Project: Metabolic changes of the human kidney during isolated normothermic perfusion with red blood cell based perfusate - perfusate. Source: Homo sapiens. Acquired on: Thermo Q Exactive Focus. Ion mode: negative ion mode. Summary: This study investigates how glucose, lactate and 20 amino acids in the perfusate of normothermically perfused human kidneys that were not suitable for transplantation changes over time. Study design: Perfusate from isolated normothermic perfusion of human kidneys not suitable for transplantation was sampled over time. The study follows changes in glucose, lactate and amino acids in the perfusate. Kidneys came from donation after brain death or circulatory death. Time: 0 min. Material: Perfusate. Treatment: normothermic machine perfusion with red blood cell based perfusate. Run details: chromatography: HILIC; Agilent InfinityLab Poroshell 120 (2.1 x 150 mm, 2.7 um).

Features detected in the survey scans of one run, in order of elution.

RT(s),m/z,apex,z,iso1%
122,437.972,7.6e4,-,-
122,313.238,6.1e4,-,-
122,384.007,5.6e4,-,-
122,411.026,4.9e4,-,-
122,231.921,4.7e4,-,-
122,176.961,4.6e4,-,-
122,280.937,4.5e4,-,-
122,152.883,2.0e5,-,-
122,150.886,1.8e5,-,-
122,163.896,1.1e5,-,-
122,145.050,1.0e5,-,-
122,197.155,9.2e4,-,-
122,161.935,8.6e4,-,-
122,154.881,8.2e4,-,-
122,193.979,4.9e4,-,-
122,222.315,4.1e4,-,-
123,297.243,2.8e5,1,20
123,241.012,1.4e5,-,-
123,295.228,6.4e4,-,-
123,153.092,6.3e4,-,-
123,116.010,6.2e4,-,-
123,169.007,5.2e4,-,-
123,311.223,3.8e4,-,-
123,221.104,1.8e5,-,-
123,183.139,1.2e5,-,-
123,201.122,8.9e4,-,-
123,241.145,5.4e4,-,-
123,243.009,4.9e4,-,-
123,228.963,4.5e4,-,-
123,271.228,1.6e5,-,-
123,299.259,8.3e4,-,-
123,155.108,7.9e4,-,-
123,155.866,7.8e4,-,-
123,162.982,7.6e4,-,-
123,180.842,7.5e4,-,-
123,167.837,6.5e4,-,-
123,150.075,6.4e4,-,-
123,171.832,5.8e4,-,-
123,449.364,4.6e4,-,-
124,205.125,2.5e5,-,-
124,213.149,1.1e5,-,-
124,448.089,1.0e5,-,-
124,164.091,7.8e4,-,-
124,178.815,6.6e4,-,-
124,356.171,6.4e4,-,-
124,244.155,6.0e4,-,-
124,250.145,5.7e4,-,-
124,140.009,4.7e4,-,-
124,329.152,2.5e5,1,20
124,189.140,1.3e5,-,-
124,305.198,9.9e4,-,-
124,329.922,8.8e4,-,-
124,167.108,7.7e4,-,-
124,235.120,7.1e4,-,-
124,140.873,7.0e4,-,-
124,194.093,7.0e4,-,-
124,201.149,6.3e4,-,-
124,161.071,6.0e4,-,-
124,142.210,5.7e4,-,-
124,137.072,5.5e4,-,-
124,208.845,5.3e4,-,-
124,201.066,2.8e5,-,-
124,277.202,1.5e5,-,-
124,193.108,1.3e5,-,-
124,169.834,1.2e5,-,-
124,269.212,1.2e5,-,-
124,153.868,1.1e5,-,-
124,161.109,9.3e4,-,-
124,141.867,8.4e4,-,-
124,319.152,7.7e4,-,-
124,136.899,7.5e4,-,-
124,325.200,7.1e4,-,-
124,241.085,6.4e4,-,-
124,127.076,5.5e4,-,-
124,236.105,5.3e4,-,-
124,447.348,4.9e4,-,-
124,333.131,4.5e4,-,-
125,248.973,2.3e5,-,-
125,434.992,2.1e5,-,-
125,189.113,1.8e5,-,-
125,144.363,1.0e5,-,-
125,119.061,9.2e4,-,-
125,175.124,9.1e4,-,-
125,268.801,8.7e4,-,-
125,125.097,7.4e4,-,-
125,575.467,5.6e4,-,-
125,329.233,5.5e4,-,-
125,577.483,5.5e4,-,-
125,191.107,5.2e4,-,-
125,199.134,4.4e4,-,-
125,71.013,4.3e4,-,-
125,345.054,2.2e5,-,-
125,595.494,1.5e5,1,39
125,211.095,1.2e5,-,-
125,135.093,8.1e4,-,-
125,243.196,8.0e4,-,-
125,285.207,5.8e4,-,-
125,117.019,3.5e4,-,-
125,488.969,1.6e5,-,-
125,310.081,1.1e5,-,-
125,241.181,7.4e4,-,-
125,155.866,7.3e4,-,-
125,266.804,4.6e4,-,-
125,211.134,4.2e4,-,-
125,270.088,3.1e4,-,-
125,490.966,5.0e4,-,-
125,418.058,4.5e4,-,-
125,116.921,3.3e4,-,-
126,182.028,2.0e5,-,-
126,432.994,1.9e5,1,15
126,150.002,1.4e5,-,-
126,159.049,9.0e4,-,-
126,347.050,8.0e4,-,-
126,319.212,7.3e4,-,-
126,148.040,7.2e4,-,-
126,215.057,7.2e4,-,-
126,127.001,7.0e4,-,-
126,142.209,6.1e4,-,-
126,236.799,4.6e4,-,-
126,242.035,4.5e4,-,-
126,227.005,4.3e4,-,-
126,326.048,4.1e4,-,-
126,393.035,1.4e5,-,-
126,123.902,1.4e5,-,-
126,417.066,1.3e5,-,-
126,138.875,1.2e5,-,-
126,126.041,6.0e4,-,-
126,144.014,4.8e4,-,-
126,187.097,4.6e4,-,-
126,311.073,3.7e4,-,-
126,174.887,3.3e4,-,-
126,391.285,3.1e4,-,-
126,593.478,7.5e4,1,52
126,130.095,6.2e4,-,-
126,165.894,4.7e4,-,-
126,178.844,3.4e4,-,-
127,136.878,9.4e4,-,-
127,146.025,6.2e4,-,-
127,447.134,3.4e4,-,-
127,435.994,3.1e4,-,-
127,185.118,2.7e5,-,-
127,275.090,9.3e4,-,-
127,215.165,7.5e4,-,-
127,372.073,5.4e4,-,-
127,219.058,3.6e4,-,-
127,156.005,3.6e4,-,-
127,155.108,3.7e4,-,-
127,539.431,3.4e4,-,-
128,255.090,4.8e4,-,-
128,231.802,3.4e4,-,-
128,131.061,3.1e4,-,-
128,150.056,3.1e4,-,-
128,199.035,3.0e4,-,-
128,230.801,4.3e4,-,-
129,101.061,2.7e5,-,-
129,159.076,7.2e4,-,-
129,169.086,4.1e4,-,-
129,163.077,3.7e4,-,-
129,165.092,3.5e4,-,-
130,142.020,9.1e4,-,-
130,159.156,8.1e4,-,-
130,270.798,4.0e4,-,-
130,234.803,4.0e4,-,-
131,201.113,9.6e4,-,-
131,259.028,5.4e4,-,-
131,171.832,4.4e4,-,-
131,167.837,4.3e4,-,-
131,74.033,3.4e4,-,-
132,371.078,1.6e5,-,-
132,201.983,3.2e4,-,-
132,195.906,2.7e5,-,-
132,189.861,3.8e4,-,-
133,192.911,9.8e4,-,-
133,196.903,8.4e4,-,-
133,183.934,3.6e4,-,-
134,159.158,6.3e4,-,-
134,143.063,4.8e4,-,-
134,162.933,3.9e4,-,-
135,315.041,3.9e4,-,-
136,159.050,6.7e4,-,-
136,223.111,6.4e4,-,-
137,279.960,3.5e4,-,-
137,92.025,4.1e4,-,-
138,136.028,4.3e4,-,-
138,136.034,1.5e5,-,-
139,204.942,3.7e4,-,-
139,229.020,5.2e4,-,-
140,168.999,1.0e5,-,-
140,204.976,6.9e4,-,-
142,159.157,6.0e4,-,-
142,158.091,7.0e4,-,-
142,159.050,6.6e4,-,-
144,136.863,1.5e5,-,-
144,159.076,5.4e4,-,-
148,197.031,4.3e4,-,-
149,177.860,1.0e5,-,-
154,159.048,7.3e4,-,-
156,159.050,8.6e4,-,-
156,182.861,6.2e4,-,-
157,180.859,1.6e5,-,-
158,353.160,9.9e4,-,-
159,389.137,3.1e4,-,-
160,242.176,9.5e4,1,17
160,278.153,3.5e4,-,-
161,153.055,3.9e4,-,-
161,159.155,8.4e4,-,-
161,325.055,5.2e4,-,-
162,113.061,1.1e5,-,-
164,161.107,1.7e5,-,-
164,159.048,7.7e4,-,-
164,198.079,4.0e4,-,-
166,159.156,7.9e4,-,-
167,159.048,7.4e4,-,-
167,151.040,4.8e4,-,-
169,159.050,5.4e4,-,-
169,159.158,4.3e4,-,-
170,145.087,3.1e4,-,-
171,176.859,7.6e4,-,-
171,267.073,6.8e4,-,-
172,88.012,7.2e4,-,-
173,216.961,4.2e4,-,-
174,116.004,1.9e5,-,-
174,151.061,1.2e5,-,-
177,836.669,3.2e4,-,-
177,230.990,7.6e4,-,-
177,280.042,4.5e4,-,-
177,118.001,1.4e5,-,-
177,236.096,3.3e4,-,-
179,281.036,1.5e5,1,11
179,198.934,8.2e4,-,-
180,243.062,6.6e4,-,-
180,124.991,1.3e5,-,-
183,944.005,3.2e4,-,-
185,178.859,1.0e5,-,-
185,222.080,6.3e4,-,-
186,259.936,5.4e4,-,-
187,187.003,5.9e4,-,-
188,210.931,2.1e5,-,-
188,324.944,4.3e4,-,-
190,96.922,1.5e5,-,-
190,281.008,3.2e4,-,-
190,122.033,3.1e4,-,-
191,226.004,4.7e4,-,-
191,127.026,5.3e4,-,-
192,136.028,1.5e5,-,-
192,279.011,9.1e4,-,-
192,174.008,5.8e4,-,-
192,838.998,3.7e4,-,-
193,92.025,1.6e5,-,-
193,172.005,4.8e4,-,-
193,356.915,4.5e4,-,-
194,152.023,3.2e4,-,-
195,152.029,1.0e5,-,-
195,500.321,3.6e4,-,-
195,277.014,9.2e4,-,-
195,313.908,3.6e4,-,-
196,199.954,5.4e4,-,-
196,838.667,5.0e4,-,-
198,331.480,6.3e4,-,-
198,314.905,5.8e4,-,-
198,944.005,3.4e4,-,-
199,462.989,1.4e5,1,30
199,411.983,3.4e4,-,-
199,329.482,1.4e5,-,-
199,301.982,1.2e5,-,-
199,839.998,4.2e4,-,-
199,836.669,4.0e4,3,99
199,358.979,3.7e4,-,-
199,135.074,3.2e4,-,-
199,409.986,5.1e4,-,-
199,135.073,3.5e4,-,-
199,490.489,3.1e4,-,-
200,276.931,1.0e5,-,-
200,303.979,1.0e5,-,-
200,498.990,5.2e4,-,-
200,497.659,4.1e4,-,-
200,257.939,1.6e5,-,-
200,197.958,1.2e5,-,-
200,224.007,7.6e4,-,-
200,222.010,5.9e4,-,-
200,466.983,5.2e4,-,-
200,305.976,4.5e4,-,-
200,357.981,4.3e4,-,-
200,253.019,3.9e4,-,-
200,333.915,3.7e4,-,-
201,199.970,2.2e5,-,-
201,248.979,1.5e5,-,-
201,246.982,1.0e5,-,-
201,176.952,6.2e4,-,-
201,299.985,6.0e4,-,-
201,252.973,3.4e4,-,-
201,332.478,3.3e4,-,-
201,110.917,1.1e5,-,-
202,74.940,2.9e5,-,-
202,328.484,1.0e5,-,-
202,178.949,6.8e4,-,-
202,258.921,6.7e4,-,-
203,355.984,7.9e4,-,-
203,354.985,7.7e4,-,-
203,836.004,5.6e4,-,-
203,311.912,4.0e4,-,-
203,250.976,9.8e4,-,-
204,356.982,8.0e4,-,-
204,281.054,6.7e4,-,-
204,498.324,5.0e4,-,-
204,458.995,4.0e4,-,-
204,319.240,3.9e4,-,-
204,127.943,2.0e5,-,-
204,515.992,5.4e4,-,-
204,694.665,3.8e4,-,-
204,695.330,3.7e4,-,-
204,134.989,3.3e4,-,-
205,91.967,1.4e5,-,-
205,330.481,1.0e5,-,-
205,695.996,3.8e4,-,-
205,838.001,5.8e4,-,-
205,837.335,4.6e4,-,-
205,180.947,3.5e4,-,-
206,94.990,1.3e5,-,-
206,96.987,3.6e4,-,-
206,839.332,3.3e4,-,-
207,327.485,5.8e4,-,-
208,464.986,1.1e5,-,-
208,499.656,4.8e4,-,-
208,99.926,3.8e4,-,-
208,87.045,1.8e5,-,-
208,407.989,4.8e4,-,-
208,460.992,1.1e5,1,38
208,169.007,7.8e4,-,-
208,280.938,6.1e4,-,-
208,517.989,3.6e4,-,-
209,251.945,1.3e5,-,-
209,329.922,1.1e5,-,-
209,200.931,1.1e5,-,-
209,434.893,3.9e4,-,-
209,312.908,1.3e5,-,-
209,202.928,5.1e4,-,-
209,200.951,3.4e4,-,-
210,234.931,5.5e4,-,-
212,209.934,5.8e4,-,-
212,302.066,3.4e4,-,-
213,222.968,2.4e5,-,-
213,278.938,5.3e4,-,-
213,254.938,1.9e5,-,-
213,253.941,9.4e4,-,-
213,165.837,2.7e5,-,-
213,156.945,5.0e4,-,-
214,316.890,9.2e4,-,-
214,182.856,5.0e4,-,-
214,225.024,3.9e4,-,-
214,311.223,3.4e4,-,-
214,213.964,5.4e4,-,-
214,136.898,5.4e4,-,-
215,163.840,2.8e5,-,-
215,185.022,8.4e4,-,-
215,303.050,6.8e4,-,-
215,292.008,3.2e4,-,-
215,168.832,1.2e5,-,-
215,174.861,1.0e5,-,-
215,167.834,8.5e4,-,-
215,123.022,4.3e4,-,-
216,288.922,1.2e5,-,-
216,290.919,3.8e4,-,-
217,187.019,3.4e4,-,-
217,149.025,7.2e4,-,-
217,369.155,3.6e4,-,-
217,184.005,2.0e5,-,-
217,186.002,1.4e5,-,-
217,179.860,5.9e4,-,-
218,173.968,1.7e5,-,-
218,110.899,5.2e4,-,-
218,142.925,4.7e4,-,-
218,293.176,4.0e4,-,-
218,251.013,2.1e5,1,15
218,491.999,9.9e4,-,-
218,239.105,8.2e4,-,-
218,259.022,6.5e4,-,-
218,239.913,5.8e4,-,-
218,221.970,5.3e4,-,-
218,217.048,3.7e4,-,-
219,237.008,1.1e5,-,-
219,492.991,5.9e4,-,-
219,241.002,3.8e4,-,-
219,239.005,1.0e5,-,-
219,237.916,8.3e4,-,-
219,207.023,7.6e4,-,-
219,151.028,6.4e4,-,-
219,268.801,6.2e4,-,-
219,202.961,4.1e4,-,-
219,236.093,3.4e4,-,-
219,167.028,1.7e5,-,-
219,277.051,1.3e5,-,-
219,154.881,5.7e4,-,-
219,162.934,4.1e4,-,-
219,233.061,3.5e4,-,-
219,323.037,3.4e4,-,-
219,183.934,3.1e4,-,-
220,490.002,2.2e5,-,-
220,277.060,1.5e5,1,11
220,286.925,1.0e5,-,-
